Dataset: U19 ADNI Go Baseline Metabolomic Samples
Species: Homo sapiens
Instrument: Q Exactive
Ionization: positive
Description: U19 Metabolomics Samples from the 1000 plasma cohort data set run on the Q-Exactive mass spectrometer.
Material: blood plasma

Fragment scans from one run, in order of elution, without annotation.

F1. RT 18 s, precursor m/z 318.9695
mz 203.0524 intens 100;
mz 80.9484 intens 82;
mz 135.0028 intens 41;
mz 82.9455 intens 22;
mz 138.9064 intens 18;
mz 191.0402 intens 9;
mz 140.9036 intens 8;
mz 194.0224 intens 3;
mz 244.9538 intens 2;
mz 295.2123 intens 2;
mz 210.0658 intens 2;
mz 241.1255 intens 2;
mz 90.9771 intens 2;
mz 167.8897 intens 2;
mz 185.0081 intens 2;
mz 122.9168 intens 2;
mz 69.0877 intens 2;
mz 169.0927 intens 2

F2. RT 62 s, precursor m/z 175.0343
mz 125.0026 intens 100;
mz 128.9508 intens 71;
mz 106.9923 intens 67;
mz 158.0028 intens 43;
mz 175.0339 intens 35;
mz 146.9612 intens 33;
mz 135.9451 intens 27;
mz 97.0080 intens 18;
mz 88.9689 intens 17;
mz 153.9557 intens 15;
mz 55.9352 intens 14;
mz 158.9611 intens 13;
mz 151.9373 intens 11;
mz 70.9585 intens 9;
mz 126.9555 intens 9;
mz 107.9507 intens 9;
mz 148.0181 intens 9;
mz 125.9610 intens 8

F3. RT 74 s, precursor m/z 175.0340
mz 125.0025 intens 100;
mz 106.9922 intens 71;
mz 128.9508 intens 68;
mz 146.9612 intens 47;
mz 158.0027 intens 47;
mz 175.0339 intens 37;
mz 135.9451 intens 28;
mz 97.0079 intens 27;
mz 55.9351 intens 21;
mz 151.9374 intens 20;
mz 153.9559 intens 19;
mz 90.9480 intens 17;
mz 125.9611 intens 16;
mz 88.9688 intens 16;
mz 158.9613 intens 11;
mz 133.9267 intens 8;
mz 92.9007 intens 7;
mz 107.9507 intens 6

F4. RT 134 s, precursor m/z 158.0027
mz 125.0025 intens 100;
mz 106.9922 intens 92;
mz 113.9638 intens 80;
mz 128.9508 intens 67;
mz 55.9351 intens 49;
mz 97.0080 intens 42;
mz 135.9453 intens 32;
mz 131.9742 intens 29;
mz 146.9612 intens 24;
mz 90.9481 intens 19;
mz 78.9975 intens 18;
mz 72.9377 intens 18;
mz 107.9506 intens 18;
mz 88.9688 intens 14;
mz 90.9771 intens 13;
mz 72.0814 intens 12;
mz 125.9611 intens 8;
mz 153.9557 intens 8

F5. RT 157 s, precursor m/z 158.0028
mz 125.0025 intens 100;
mz 106.9922 intens 97;
mz 113.9639 intens 72;
mz 128.9508 intens 62;
mz 97.0079 intens 47;
mz 55.9351 intens 36;
mz 131.9742 intens 33;
mz 135.9452 intens 33;
mz 90.9771 intens 30;
mz 146.9612 intens 19;
mz 78.9976 intens 18;
mz 72.9377 intens 17;
mz 72.0814 intens 14;
mz 90.9480 intens 13;
mz 107.9507 intens 13;
mz 153.9559 intens 11;
mz 125.9611 intens 11;
mz 98.0969 intens 10

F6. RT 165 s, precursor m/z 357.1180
mz 357.1180 intens 100;
mz 90.9770 intens 45;
mz 220.9344 intens 37;
mz 266.0634 intens 23;
mz 164.9205 intens 14;
mz 131.0191 intens 14;
mz 288.9211 intens 14;
mz 80.9484 intens 12;
mz 62.9825 intens 11;
mz 210.0501 intens 9;
mz 148.8932 intens 8;
mz 303.8831 intens 7;
mz 90.9382 intens 7;
mz 87.9246 intens 7;
mz 210.1099 intens 7;
mz 211.8496 intens 7;
mz 59.0499 intens 6;
mz 159.0063 intens 6

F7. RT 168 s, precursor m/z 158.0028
mz 125.0026 intens 100;
mz 106.9922 intens 87;
mz 113.9639 intens 53;
mz 97.0080 intens 50;
mz 128.9508 intens 50;
mz 90.9771 intens 38;
mz 55.9352 intens 30;
mz 135.9452 intens 21;
mz 131.9743 intens 19;
mz 72.0814 intens 15;
mz 146.9611 intens 15;
mz 90.9481 intens 12;
mz 78.9977 intens 12;
mz 98.0969 intens 12;
mz 72.9377 intens 9;
mz 125.9610 intens 9;
mz 88.9689 intens 8;
mz 153.9559 intens 8

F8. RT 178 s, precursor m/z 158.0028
mz 125.0026 intens 100;
mz 106.9922 intens 87;
mz 113.9639 intens 55;
mz 90.9771 intens 50;
mz 97.0080 intens 47;
mz 128.9508 intens 43;
mz 55.9351 intens 32;
mz 131.9742 intens 24;
mz 72.0814 intens 22;
mz 135.9452 intens 22;
mz 78.9976 intens 17;
mz 146.9612 intens 16;
mz 72.9378 intens 14;
mz 98.0967 intens 13;
mz 90.9481 intens 13;
mz 107.9506 intens 12;
mz 153.9557 intens 8;
mz 125.9612 intens 7

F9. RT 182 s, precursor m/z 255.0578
mz 196.1693 intens 100;
mz 255.0581 intens 35;
mz 213.1959 intens 28;
mz 80.9484 intens 17;
mz 128.9537 intens 15;
mz 178.0985 intens 11;
mz 82.9455 intens 7;
mz 132.9126 intens 7;
mz 169.1984 intens 6;
mz 191.8062 intens 6;
mz 60.8946 intens 6;
mz 111.0445 intens 5

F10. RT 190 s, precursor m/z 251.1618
mz 251.1615 intens 100;
mz 80.9484 intens 34;
mz 193.0858 intens 16;
mz 144.8400 intens 6;
mz 119.1613 intens 6;
mz 229.7879 intens 5;
mz 117.9263 intens 5;
mz 103.9741 intens 5;
mz 50.9218 intens 4

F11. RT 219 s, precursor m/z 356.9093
mz 90.9771 intens 100;
mz 220.9343 intens 68;
mz 288.9226 intens 21;
mz 164.9205 intens 9;
mz 96.9223 intens 8;
mz 80.9486 intens 7;
mz 82.9454 intens 7;
mz 306.1609 intens 7;
mz 253.8669 intens 6;
mz 144.1100 intens 6;
mz 224.7946 intens 6;
mz 173.0399 intens 5

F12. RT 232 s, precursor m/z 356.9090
mz 90.9770 intens 100;
mz 220.9342 intens 56;
mz 288.9216 intens 22;
mz 80.9485 intens 16;
mz 81.0706 intens 12;
mz 96.9220 intens 10;
mz 221.9386 intens 6;
mz 289.7612 intens 5;
mz 234.8223 intens 5;
mz 300.2530 intens 5;
mz 102.1000 intens 5;
mz 173.2018 intens 5;
mz 105.0020 intens 5;
mz 61.9499 intens 5;
mz 90.0699 intens 4

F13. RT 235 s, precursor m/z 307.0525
mz 307.0524 intens 100;
mz 263.0627 intens 21;
mz 90.9770 intens 14;
mz 80.9485 intens 4;
mz 85.0856 intens 3;
mz 169.9912 intens 3;
mz 97.8845 intens 3;
mz 243.8583 intens 3;
mz 159.8357 intens 3;
mz 65.9757 intens 2

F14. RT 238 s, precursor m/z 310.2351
mz 310.2349 intens 100;
mz 80.9484 intens 14;
mz 90.9770 intens 11;
mz 156.0768 intens 11;
mz 164.9204 intens 7;
mz 106.9507 intens 7;
mz 156.0111 intens 7;
mz 209.8416 intens 6;
mz 96.9221 intens 5;
mz 107.9672 intens 5;
mz 155.8607 intens 5;
mz 114.9218 intens 5;
mz 51.9570 intens 4

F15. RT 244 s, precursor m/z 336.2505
mz 336.2502 intens 100;
mz 80.9483 intens 39;
mz 90.9770 intens 14;
mz 101.0599 intens 7;
mz 82.9453 intens 5;
mz 247.1251 intens 5;
mz 114.8874 intens 4;
mz 184.0835 intens 4;
mz 176.8347 intens 4;
mz 163.9181 intens 4;
mz 59.9346 intens 4;
mz 64.0814 intens 3;
mz 74.9379 intens 3

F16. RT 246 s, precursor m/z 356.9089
mz 90.9771 intens 100;
mz 220.9344 intens 56;
mz 288.9212 intens 25;
mz 80.9483 intens 10;
mz 225.2689 intens 6;
mz 194.8548 intens 6;
mz 82.9457 intens 6;
mz 256.7684 intens 5;
mz 254.1569 intens 5;
mz 212.1427 intens 5;
mz 232.2311 intens 5;
mz 177.9678 intens 5;
mz 290.9042 intens 5;
mz 217.8196 intens 4

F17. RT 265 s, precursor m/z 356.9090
mz 90.9771 intens 100;
mz 220.9343 intens 56;
mz 288.9214 intens 21;
mz 80.9484 intens 10;
mz 96.9220 intens 7;
mz 82.9455 intens 6;
mz 208.9412 intens 5;
mz 215.2204 intens 5;
mz 98.8859 intens 5;
mz 317.9488 intens 5;
mz 154.8806 intens 4;
mz 98.8892 intens 4;
mz 299.8993 intens 4;
mz 56.9599 intens 4

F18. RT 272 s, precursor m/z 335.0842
mz 80.9483 intens 100;
mz 90.9769 intens 42;
mz 82.9453 intens 18;
mz 335.0834 intens 9;
mz 64.9782 intens 9;
mz 133.9212 intens 7;
mz 137.1040 intens 7;
mz 54.0329 intens 5

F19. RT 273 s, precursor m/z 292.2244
mz 292.2242 intens 100;
mz 80.9484 intens 17;
mz 90.9770 intens 14;
mz 156.9867 intens 7;
mz 164.9200 intens 7;
mz 221.8559 intens 6;
mz 224.9547 intens 5;
mz 157.0486 intens 5;
mz 54.0270 intens 4;
mz 170.0034 intens 4;
mz 208.1539 intens 4;
mz 165.9008 intens 4;
mz 70.0057 intens 4;
mz 74.9327 intens 4;
mz 181.8671 intens 4;
mz 54.0432 intens 4

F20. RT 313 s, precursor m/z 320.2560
mz 320.2555 intens 100;
mz 80.9483 intens 10;
mz 90.9770 intens 7;
mz 107.9670 intens 7;
mz 193.8619 intens 3;
mz 164.1818 intens 3;
mz 250.7929 intens 3;
mz 140.8763 intens 3;
mz 221.8024 intens 2;
mz 202.0887 intens 2;
mz 131.9369 intens 2

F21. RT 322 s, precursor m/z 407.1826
mz 407.1824 intens 100;
mz 90.9771 intens 29;
mz 80.9484 intens 9;
mz 220.9341 intens 8;
mz 213.0574 intens 4;
mz 204.9573 intens 3;
mz 335.6585 intens 3;
mz 193.0048 intens 3;
mz 203.0268 intens 3;
mz 348.3549 intens 3;
mz 237.7391 intens 3;
mz 273.0673 intens 3;
mz 65.0828 intens 3;
mz 197.7721 intens 3

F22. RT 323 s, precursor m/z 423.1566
mz 90.9771 intens 100;
mz 220.9345 intens 33;
mz 288.9219 intens 29;
mz 82.9454 intens 23;
mz 80.9484 intens 18;
mz 158.9640 intens 16;
mz 226.9512 intens 14;
mz 258.8942 intens 12;
mz 218.9200 intens 9;
mz 91.8886 intens 6;
mz 339.0927 intens 5;
mz 80.0079 intens 5;
mz 182.2126 intens 4;
mz 173.7903 intens 4;
mz 79.0642 intens 4;
mz 69.8835 intens 4;
mz 56.0847 intens 4

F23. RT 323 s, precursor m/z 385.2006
mz 133.0647 intens 100;
mz 90.9770 intens 30;
mz 317.2060 intens 14;
mz 134.0684 intens 13;
mz 122.9011 intens 7;
mz 374.6726 intens 7;
mz 141.1680 intens 6;
mz 114.0378 intens 6;
mz 123.0252 intens 6;
mz 108.0684 intens 5;
mz 62.9854 intens 5;
mz 65.0135 intens 5

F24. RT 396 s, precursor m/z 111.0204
mz 87.0045 intens 100;
mz 88.0047 intens 53;
mz 97.0099 intens 37;
mz 89.0024 intens 28;
mz 96.0098 intens 17;
mz 98.0075 intens 15;
mz 77.9995 intens 7;
mz 72.9378 intens 5;
mz 106.0152 intens 4;
mz 69.0454 intens 4;
mz 70.0658 intens 4;
mz 93.0452 intens 3;
mz 90.9484 intens 3;
mz 55.9351 intens 2

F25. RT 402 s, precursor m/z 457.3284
mz 457.3278 intens 100;
mz 90.9771 intens 23;
mz 184.8887 intens 16;
mz 107.9670 intens 16;
mz 252.8767 intens 11;
mz 80.9484 intens 11;
mz 106.9508 intens 7;
mz 128.9532 intens 6;
mz 158.9642 intens 5;
mz 64.9172 intens 4;
mz 331.8237 intens 4;
mz 68.9533 intens 4;
mz 142.9957 intens 4;
mz 154.0194 intens 4;
mz 131.1371 intens 4;
mz 90.9794 intens 4;
mz 212.8829 intens 4

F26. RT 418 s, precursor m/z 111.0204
mz 88.0047 intens 100;
mz 97.0099 intens 76;
mz 87.0045 intens 75;
mz 89.0024 intens 51;
mz 98.0076 intens 28;
mz 70.0657 intens 22;
mz 96.0097 intens 10;
mz 69.0453 intens 8;
mz 83.0610 intens 6;
mz 68.0502 intens 5;
mz 77.9992 intens 5;
mz 58.0658 intens 4;
mz 70.0294 intens 4;
mz 72.9378 intens 4;
mz 102.0552 intens 3;
mz 71.0610 intens 3;
mz 72.9806 intens 3;
mz 65.0427 intens 3

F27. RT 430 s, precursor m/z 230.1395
mz 230.1397 intens 100;
mz 184.8889 intens 28;
mz 148.0866 intens 15;
mz 165.9624 intens 9;
mz 121.9727 intens 8;
mz 189.1135 intens 7;
mz 147.9521 intens 7;
mz 118.9494 intens 6;
mz 80.9483 intens 6;
mz 119.9573 intens 5;
mz 90.9769 intens 4;
mz 190.0971 intens 4;
mz 120.9648 intens 4;
mz 107.0605 intens 3;
mz 162.1575 intens 3;
mz 110.0343 intens 3;
mz 136.9599 intens 3;
mz 80.0739 intens 2

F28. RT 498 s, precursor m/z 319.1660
mz 319.1661 intens 100;
mz 184.8888 intens 52;
mz 90.9771 intens 8;
mz 252.8761 intens 6;
mz 182.8947 intens 2;
mz 64.9780 intens 1;
mz 213.1133 intens 1;
mz 222.9200 intens 1;
mz 107.9671 intens 1;
mz 110.0716 intens 1

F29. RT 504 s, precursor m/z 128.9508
mz 87.0045 intens 100;
mz 113.9638 intens 76;
mz 96.0097 intens 12;
mz 77.9993 intens 10;
mz 86.0069 intens 7;
mz 111.9685 intens 5;
mz 112.9669 intens 4;
mz 88.9531 intens 3;
mz 84.0813 intens 2

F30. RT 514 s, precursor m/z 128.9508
mz 87.0045 intens 100;
mz 113.9639 intens 73;
mz 96.0097 intens 11;
mz 77.9993 intens 8;
mz 86.0069 intens 7;
mz 111.9686 intens 5
